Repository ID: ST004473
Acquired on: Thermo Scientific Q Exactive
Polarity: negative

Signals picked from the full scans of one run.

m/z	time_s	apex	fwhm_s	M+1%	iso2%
309.132	679	3.6e5	23	-	-
247.947	679	3.1e5	27	-	-
189.077	679	3.0e5	7	-	-
123.902	680	1.4e6	4	-	-
148.052	680	7.5e5	20	-	-
92.063	680	4.8e5	5	-	-
247.082	680	3.0e5	11	-	-
166.062	680	1.3e6	35	-	-
143.024	680	1.3e6	47	-	-
87.027	680	4.5e5	32	-	-
239.077	680	6.1e5	34	-	-
381.150	680	4.6e5	30	-	-
205.051	680	3.6e5	45	-	-
369.153	680	3.4e5	28	-	-
74.004	681	2.7e5	11	-	-
242.052	681	2.3e5	17	-	-
125.900	681	4.5e5	4	-	-
179.056	681	1.2e6	34	9	-
231.082	681	7.9e5	33	-	-
156.027	681	6.3e5	47	-	-
221.159	681	5.2e5	11	-	-
220.950	681	5.0e5	8	-	-
233.103	681	3.2e5	7	-	-
195.139	681	2.6e5	15	-	-
94.039	681	2.5e5	24	-	-
129.056	682	5.7e5	2	-	-
110.045	682	2.9e5	27	-	-
153.059	682	2.3e5	3	-	-
365.139	682	2.9e5	25	-	-
87.009	682	6.4e5	8	-	-
73.020	682	6.4e5	15	-	-
135.048	682	3.0e5	29	-	-
100.031	683	1.3e6	34	-	-
378.141	683	1.2e6	35	-	-
117.075	683	9.5e5	7	-	-
131.044	683	7.2e5	25	-	-
101.024	683	5.6e5	15	-	-
244.949	683	3.5e5	15	-	-
120.057	683	2.5e5	29	-	-
75.009	683	1.0e6	5	-	-
116.973	683	3.3e5	4	-	-
91.031	683	1.2e6	4	-	-
129.056	684	6.3e5	2	-	-
223.056	684	5.6e5	8	-	-
92.062	684	4.8e5	2	-	-
225.054	684	2.4e5	33	-	-
565.229	685	1.6e6	36	-	-
185.173	685	6.8e5	3	-	-
430.177	685	2.2e5	21	-	-
117.038	685	1.4e6	28	-	-
91.031	685	1.2e6	2	-	-
174.038	685	2.6e5	41	-	-
152.056	685	2.5e5	26	-	-
104.035	685	5.8e5	33	-	-
249.069	685	3.0e5	35	-	-
193.035	686	1.4e6	34	-	-
125.900	686	6.0e5	4	-	-
564.230	686	6.2e5	34	-	-
106.041	686	6.2e5	6	-	-
326.097	686	2.2e5	35	-	-
91.031	686	1.1e6	2	-	-
119.026	686	1.0e6	8	-	-
183.061	686	2.9e5	35	-	-
105.989	687	8.6e5	4	-	-
250.076	687	6.3e5	46	-	-
76.039	687	3.2e5	31	-	-
248.198	687	3.1e5	19	-	-
303.103	687	2.4e5	7	-	-
75.009	687	9.8e5	6	-	-
377.147	687	5.3e5	39	-	-
92.006	687	4.8e5	16	-	-
158.939	687	2.8e5	35	-	-
117.929	687	2.7e5	31	-	-
212.093	687	6.0e5	10	7	-
91.031	688	1.0e6	2	-	-
118.023	688	9.7e5	8	-	-
105.989	688	8.9e5	1	-	-
117.075	688	8.0e5	33	-	-
186.080	688	3.5e5	30	-	-
184.998	688	1.4e6	1	-	-
101.024	688	5.7e5	4	-	-
256.083	688	2.2e5	10	-	-
232.083	689	3.5e5	7	10	-
102.046	689	2.7e5	33	-	-
131.044	689	6.4e5	2	-	-
129.019	690	5.2e5	17	-	-
103.040	690	3.1e5	28	-	-
91.031	690	1.0e6	6	-	-
75.009	690	1.0e6	5	-	-
101.024	690	6.3e5	184	-	-
116.973	690	3.3e5	10	-	-
275.114	691	6.2e5	12	15	-
393.142	691	5.1e5	39	-	-
118.000	691	2.4e5	2	-	-
212.068	691	2.2e5	33	-	-
117.038	691	1.0e6	8	-	-
303.145	691	2.8e5	9	-	-
148.052	692	6.5e5	8	-	-
77.015	692	2.7e5	68	-	-
185.157	692	1.4e6	4	-	-
115.040	693	7.3e5	5	-	-
245.221	693	7.2e5	4	-	-
92.063	693	3.3e5	4	-	-
244.971	693	2.8e5	2	-	-
248.198	693	2.7e5	4	-	-
184.993	693	6.0e5	2	-	-
184.980	693	4.7e5	4	-	-
103.040	693	3.2e5	3	-	-
244.952	693	2.3e5	7	-	-
289.050	693	2.3e5	39	-	-
126.905	694	4.0e5	5	-	-
116.973	694	3.4e5	1	-	-
288.109	694	3.2e5	7	-	-
145.030	694	2.6e5	10	-	-
99.009	694	2.4e5	21	-	-
106.041	695	4.9e5	2	-	-
92.007	695	2.8e5	4	-	-
73.029	695	7.6e5	99	-	-
185.171	695	3.4e5	4	-	-
304.061	696	8.3e5	14	-	-
184.982	696	2.5e5	3	-	-
220.946	696	2.6e5	5	-	-
221.155	696	2.2e5	4	-	-
244.978	697	2.7e5	4	-	-
185.155	697	7.9e5	4	-	-
245.217	697	3.6e5	4	-	-
148.044	697	4.1e5	41	-	-
184.998	698	4.7e5	3	-	-
285.002	698	4.9e5	45	-	-
223.020	698	2.7e5	82	-	-
184.993	699	3.7e5	5	-	-
174.041	699	2.1e5	7	-	-
116.973	700	3.6e5	49	-	-
141.070	700	2.1e5	6	-	-
156.030	701	2.6e5	8	-	-
308.099	701	2.1e5	22	-	-
94.030	702	1.1e6	9	-	-
138.020	702	1.4e6	9	-	-
233.103	702	2.8e5	8	-	-
103.040	704	2.6e5	2	-	-
126.905	708	4.8e5	53	-	-
359.125	709	2.7e5	13	-	-
114.936	709	8.9e5	25	-	-
784.151	711	4.4e5	9	32	8
232.083	711	3.3e5	8	-	-
140.964	711	2.2e5	13	-	-
189.041	712	4.0e5	26	-	-
141.070	712	2.2e5	13	-	-
179.038	713	8.5e5	106	-	-
288.109	714	2.7e5	8	-	-
114.936	715	8.9e5	2	-	-
172.958	717	2.4e5	58	-	-
209.910	718	2.1e5	26	-	-
296.942	719	1.0e6	28	7	-
114.936	722	1.1e6	7	-	-
205.072	723	7.0e5	13	10	-
152.002	724	3.1e5	29	-	-
664.118	726	3.6e5	8	31	-
140.964	728	2.1e5	7	-	-
191.056	728	2.8e5	42	-	-
103.040	730	2.5e5	27	-	-
106.041	731	3.1e5	2	-	-
132.868	731	3.5e5	1	-	-
103.040	732	2.5e5	3	-	-
141.071	732	2.2e5	4	-	-
133.063	732	2.2e5	4	-	-
234.976	733	3.1e5	127	-	-
298.948	733	9.6e5	16	-	-
177.040	733	3.7e5	19	8	-
132.965	733	2.3e5	2	-	-
235.954	734	4.2e5	43	-	-
133.064	734	2.3e5	1	-	-
141.071	734	2.1e5	2	-	-
320.092	735	1.5e6	14	12	5
119.017	735	9.7e5	82	-	-
352.997	735	3.1e5	8	12	59
347.103	735	2.5e5	17	13	-
118.014	735	2.8e5	22	-	-
132.965	735	2.4e5	4	-	-
140.963	735	2.2e5	4	-	-
103.040	736	2.3e5	5	-	-
86.000	736	1.6e6	118	-	-
133.063	737	2.4e5	5	-	-
181.010	738	4.0e5	51	-	-
141.070	738	2.1e5	5	-	-
100.986	739	2.2e5	72	-	-
141.070	740	2.1e5	4	-	-
112.937	742	6.0e5	9	-	-
140.963	743	2.2e5	9	-	-
193.035	743	1.5e6	28	-	-
133.064	744	2.3e5	4	-	-
148.053	746	3.2e5	4	-	-
106.041	747	3.3e5	3	-	-
118.014	747	3.0e5	3	-	-
116.935	749	1.1e6	40	4	-
127.897	751	7.6e5	28	-	-
106.041	751	4.1e5	1	-	-
118.014	751	3.6e5	3	-	-
132.965	756	3.5e5	4	-	-
74.025	757	8.6e5	6	-	-
